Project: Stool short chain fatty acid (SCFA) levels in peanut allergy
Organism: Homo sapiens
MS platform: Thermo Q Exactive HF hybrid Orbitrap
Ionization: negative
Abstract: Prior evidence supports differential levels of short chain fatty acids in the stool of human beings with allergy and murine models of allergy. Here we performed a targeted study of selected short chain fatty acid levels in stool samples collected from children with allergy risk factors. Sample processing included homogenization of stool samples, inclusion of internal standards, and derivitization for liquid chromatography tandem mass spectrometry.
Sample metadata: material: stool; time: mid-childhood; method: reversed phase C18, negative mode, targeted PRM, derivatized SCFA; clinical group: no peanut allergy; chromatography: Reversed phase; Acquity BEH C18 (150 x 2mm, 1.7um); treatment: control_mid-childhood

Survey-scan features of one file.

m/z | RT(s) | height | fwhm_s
356.925 | 366 | 5.8e3 | 2
334.066 | 366 | 1.9e4 | 4
199.899 | 366 | 1.1e4 | 4
322.153 | 367 | 7.5e3 | 3
179.034 | 367 | 6.5e3 | 14
301.942 | 367 | 6.3e3 | 3
295.906 | 367 | 5.4e3 | 4
229.874 | 367 | 1.1e4 | 53
174.887 | 367 | 6.0e3 | 19
369.922 | 367 | 5.7e3 | 9
417.926 | 367 | 8.8e3 | 61
434.874 | 367 | 6.0e3 | 18
168.906 | 368 | 5.1e3 | 3
234.934 | 368 | 6.9e3 | 46
308.089 | 368 | 5.9e3 | 2
423.844 | 368 | 5.1e3 | 2
174.914 | 368 | 2.5e4 | 12
235.862 | 368 | 1.3e4 | 18
265.911 | 368 | 9.6e3 | 62
180.812 | 368 | 8.3e3 | 50
207.878 | 368 | 7.1e3 | 26
391.121 | 368 | 6.6e3 | 2
363.876 | 368 | 5.2e3 | 12
365.903 | 368 | 5.1e3 | 4
416.143 | 369 | 1.8e4 | 3
389.124 | 369 | 1.6e4 | 3
192.971 | 369 | 8.3e3 | 28
382.220 | 369 | 6.9e3 | 2
355.894 | 369 | 5.5e3 | 9
156.987 | 369 | 5.3e3 | 13
380.923 | 369 | 5.2e3 | 10
278.971 | 369 | 7.7e3 | 25
267.848 | 369 | 5.6e3 | 7
344.980 | 369 | 5.4e3 | 4
421.135 | 369 | 1.1e4 | 3
296.089 | 369 | 1.0e4 | 5
199.899 | 369 | 8.5e3 | 2
309.148 | 369 | 8.2e3 | 2
415.867 | 369 | 7.0e3 | 22
252.099 | 369 | 5.2e3 | 2
284.932 | 369 | 5.2e3 | 12
180.929 | 370 | 1.2e4 | 18
256.921 | 370 | 9.4e3 | 50
165.930 | 370 | 5.5e3 | 14
204.937 | 370 | 5.2e3 | 20
199.899 | 370 | 1.1e4 | 3
196.946 | 370 | 8.8e3 | 8
468.898 | 371 | 5.6e3 | 2
390.893 | 371 | 5.5e3 | 21
489.872 | 371 | 6.3e3 | 46
171.066 | 372 | 2.5e4 | 50
244.888 | 372 | 6.1e3 | 17
412.098 | 372 | 5.4e3 | 2
292.871 | 372 | 5.3e3 | 24
344.110 | 372 | 2.6e4 | 3
206.057 | 372 | 8.6e3 | 4
298.105 | 372 | 6.3e3 | 1
492.806 | 372 | 6.3e3 | 2
250.047 | 372 | 5.5e3 | 2
215.010 | 372 | 2.6e4 | 2
241.102 | 372 | 1.3e4 | 3
406.092 | 372 | 5.5e3 | 2
228.994 | 372 | 5.1e3 | 13
407.206 | 373 | 9.5e3 | 3
423.008 | 373 | 7.4e3 | 1
166.014 | 373 | 5.9e3 | 12
199.899 | 373 | 1.3e4 | 3
352.163 | 373 | 1.0e4 | 2
384.863 | 373 | 7.0e3 | 15
238.083 | 373 | 6.3e3 | 3
244.960 | 373 | 5.5e3 | 3
290.972 | 373 | 5.2e3 | 2
182.921 | 373 | 1.8e4 | 4
311.082 | 373 | 6.0e3 | 2
290.874 | 373 | 5.5e3 | 34
362.148 | 373 | 5.3e3 | 2
250.884 | 373 | 5.1e3 | 10
301.919 | 374 | 2.3e4 | 66
198.922 | 374 | 5.8e3 | 6
240.903 | 374 | 5.3e3 | 6
174.914 | 374 | 2.3e4 | 1
237.908 | 374 | 5.6e3 | 13
231.956 | 374 | 5.7e3 | 56
468.898 | 374 | 5.5e3 | 4
420.860 | 375 | 5.6e3 | 9
216.937 | 375 | 5.6e3 | 20
237.956 | 375 | 5.4e3 | 9
325.056 | 375 | 2.3e4 | 3
356.965 | 375 | 9.7e3 | 3
391.963 | 375 | 8.5e3 | 2
401.991 | 375 | 5.4e3 | 2
357.955 | 375 | 5.3e3 | 2
377.844 | 375 | 5.1e3 | 8
355.957 | 375 | 3.0e4 | 3
354.968 | 375 | 2.0e4 | 3
258.066 | 375 | 9.3e3 | 3
348.132 | 375 | 8.5e3 | 3
293.045 | 375 | 7.2e3 | 2
369.922 | 375 | 6.6e3 | 5
318.875 | 375 | 5.3e3 | 1
261.135 | 375 | 9.4e3 | 5
354.896 | 375 | 5.7e3 | 10
239.129 | 376 | 7.5e3 | 8
371.061 | 376 | 7.2e3 | 3
271.925 | 376 | 6.7e3 | 8
321.067 | 376 | 5.4e3 | 2
356.831 | 376 | 1.1e4 | 21
215.010 | 376 | 2.5e4 | 4
174.997 | 376 | 2.4e4 | 9
235.991 | 376 | 1.3e4 | 9
187.941 | 376 | 1.2e4 | 65
181.016 | 376 | 1.2e4 | 9
180.813 | 376 | 9.6e3 | 8
207.984 | 376 | 6.4e3 | 15
492.806 | 376 | 5.3e3 | 5
220.913 | 376 | 5.2e3 | 4
199.899 | 377 | 1.2e4 | 3
309.085 | 377 | 8.2e3 | 2
283.930 | 377 | 5.1e3 | 6
249.905 | 377 | 6.2e3 | 19
332.933 | 377 | 5.4e3 | 14
174.915 | 377 | 2.4e4 | 3
182.921 | 377 | 1.6e4 | 2
235.863 | 377 | 1.2e4 | 3
250.888 | 377 | 1.0e4 | 2
317.893 | 377 | 6.2e3 | 13
222.906 | 377 | 5.8e3 | 20
156.987 | 377 | 5.6e3 | 24
168.906 | 377 | 5.6e3 | 3
202.961 | 378 | 8.7e3 | 64
298.105 | 378 | 5.8e3 | 4
366.179 | 378 | 5.5e3 | 2
390.893 | 378 | 5.1e3 | 13
171.940 | 378 | 5.1e3 | 26
280.939 | 378 | 6.3e3 | 3
278.115 | 378 | 2.3e4 | 3
267.887 | 378 | 7.2e3 | 10
294.129 | 379 | 2.8e4 | 3
336.168 | 379 | 2.3e4 | 3
322.153 | 379 | 2.3e4 | 2
291.110 | 379 | 1.3e4 | 5
302.079 | 379 | 7.6e3 | 2
416.847 | 379 | 6.0e3 | 3
275.114 | 379 | 5.7e3 | 4
235.861 | 379 | 1.3e4 | 7
168.923 | 379 | 8.9e3 | 45
341.111 | 379 | 7.5e3 | 3
207.878 | 379 | 6.3e3 | 10
398.135 | 379 | 5.8e3 | 2
380.923 | 379 | 5.6e3 | 3
220.913 | 379 | 5.5e3 | 2
348.860 | 379 | 5.3e3 | 13
182.921 | 379 | 2.0e4 | 7
344.110 | 379 | 1.8e4 | 3
320.118 | 379 | 1.6e4 | 3
180.929 | 379 | 1.3e4 | 8
360.975 | 379 | 7.5e3 | 19
206.057 | 379 | 6.0e3 | 5
154.927 | 379 | 5.5e3 | 26
160.915 | 379 | 5.3e3 | 5
352.129 | 379 | 9.4e3 | 2
392.870 | 379 | 7.6e3 | 62
194.966 | 379 | 5.5e3 | 10
264.910 | 379 | 5.2e3 | 5
287.079 | 380 | 1.9e4 | 3
339.912 | 380 | 8.9e3 | 35
156.915 | 380 | 5.1e3 | 9
382.193 | 380 | 6.8e3 | 2
240.925 | 380 | 5.3e3 | 1
482.878 | 380 | 5.5e3 | 8
318.953 | 381 | 7.9e3 | 61
163.039 | 381 | 7.0e3 | 15
186.934 | 381 | 5.2e3 | 11
282.074 | 381 | 3.2e4 | 3
199.899 | 381 | 1.3e4 | 6
180.813 | 381 | 9.1e3 | 9
197.043 | 381 | 6.0e3 | 7
181.016 | 381 | 1.1e4 | 10
196.946 | 381 | 8.5e3 | 11
355.894 | 381 | 5.7e3 | 5
280.008 | 381 | 6.3e3 | 12
422.050 | 382 | 9.4e3 | 3
342.106 | 382 | 8.7e3 | 3
189.053 | 382 | 6.8e3 | 36
276.923 | 382 | 5.9e3 | 4
441.893 | 382 | 5.7e3 | 25
376.183 | 382 | 9.4e3 | 2
355.856 | 382 | 6.9e3 | 15
165.930 | 382 | 5.4e3 | 16
166.014 | 382 | 5.4e3 | 3
315.087 | 382 | 5.2e3 | 2
300.920 | 382 | 5.2e3 | 7
324.909 | 382 | 5.5e3 | 3
443.029 | 382 | 5.3e3 | 3
323.910 | 383 | 7.5e3 | 62
174.933 | 383 | 6.4e3 | 4
337.116 | 383 | 6.1e3 | 3
172.867 | 383 | 5.8e3 | 3
308.907 | 383 | 5.4e3 | 15
267.848 | 383 | 6.2e3 | 35
